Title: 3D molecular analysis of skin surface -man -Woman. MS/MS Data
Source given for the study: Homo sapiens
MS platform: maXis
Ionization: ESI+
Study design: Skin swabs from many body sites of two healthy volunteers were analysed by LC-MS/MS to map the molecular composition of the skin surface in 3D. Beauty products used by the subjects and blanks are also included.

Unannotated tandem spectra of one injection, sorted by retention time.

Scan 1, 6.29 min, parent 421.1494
intense [50-100%]: m/z 130.0454	135.1026	146.9790	148.1152	175.0729	227.0512	264.1356	287.1942	288.0853	302.9837	321.1413	326.6737	338.6699	365.1348	387.2379	419.2802	421.1433
moderate [15-50%]: m/z 131.0870

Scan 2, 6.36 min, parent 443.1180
intense [50-100%]: m/z 95.0840	227.2029	298.3083
moderate [15-50%]: m/z 115.0385	148.9424	150.9407	166.0830	186.1608	189.9214	228.2019	233.0673	233.1402	279.1971	341.2203	361.2433	364.9597	428.3253	439.1844

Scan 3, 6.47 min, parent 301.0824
intense [50-100%]: m/z 117.0664	121.9219	123.0828	171.0044	201.1262	211.8118	246.0770	257.2557	282.0736	284.6867
moderate [15-50%]: m/z 100.9429	299.0540

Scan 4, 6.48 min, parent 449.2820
intense [50-100%]: m/z 446.4169	447.4332
moderate [15-50%]: m/z 126.0516	133.0055	149.0951	164.1009	173.0744	259.0015	279.1698	309.1703	324.3210	327.2022	340.3655	429.2804	433.2841	446.2811	446.4722	447.2865

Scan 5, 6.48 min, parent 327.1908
intense [50-100%]: m/z 325.3270
moderate [15-50%]: m/z 96.1015	131.0799	137.0222	157.9867	163.1488	173.0116	179.8766	185.1056	213.0562	217.1072	267.1713	285.2832	297.9399	298.2732	324.3286	325.2611	327.1917

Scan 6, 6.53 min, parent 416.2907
intense [50-100%]: m/z 283.2634
moderate [15-50%]: m/z 297.2802	414.2683
faint [0-15%]: m/z 109.0966	162.0679	185.1221	227.2101	243.1018	256.1783	284.2722	285.2280	285.2717	334.1728	373.1562	378.9334	391.7271	395.7392	414.0224

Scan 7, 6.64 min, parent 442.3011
intense [50-100%]: m/z 309.2800	315.1819	402.2605	439.3620
moderate [15-50%]: m/z 99.0485	122.0650	133.0873	221.1436	264.1939	276.1559	348.1739	370.1982	385.2011	409.2500	423.3558	435.2975	440.2901	440.3700

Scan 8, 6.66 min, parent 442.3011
intense [50-100%]: m/z 283.2752	298.1671	309.2830	351.1963	439.3570
moderate [15-50%]: m/z 111.1191	173.0773	174.0947	209.0522	271.1485	286.1160	299.2506	309.1847	360.2073	402.2581	403.2451	440.3192	440.3646

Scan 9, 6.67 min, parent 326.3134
intense [50-100%]: m/z 107.1111	126.0840	136.9874	181.1603	195.1763	229.0316	261.1844	262.8402	278.1138	280.2386	282.2311	289.2112	324.3470
moderate [15-50%]: m/z 156.1413	277.1323	278.2167	283.1814	287.1942

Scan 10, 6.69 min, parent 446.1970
intense [50-100%]: m/z 443.3341	444.3355
moderate [15-50%]: m/z 122.0958	137.0457	309.2791	310.2824	311.2765	342.6960	385.3879	407.1873	426.3586	435.2851	443.3942	443.8014	444.2976	444.3995
faint [0-15%]: m/z 170.0484	386.9366

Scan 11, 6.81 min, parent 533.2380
intense [50-100%]: m/z 531.3857
faint [0-15%]: m/z 117.9836	221.1437	222.7922	262.0956	265.1913	283.1716	283.2657	363.1636	386.1854	419.2345	427.2674	483.0526	513.6279	529.8055	530.3526	531.3039	531.4578

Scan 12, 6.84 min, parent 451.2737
intense [50-100%]: m/z 133.0864	177.1112	213.2252	221.1427	221.1822	257.2456	283.1795	290.7433	351.1959	363.3153	385.1834	412.1500	451.2780
moderate [15-50%]: m/z 155.0992	228.8482	364.1997	383.2033	449.3071
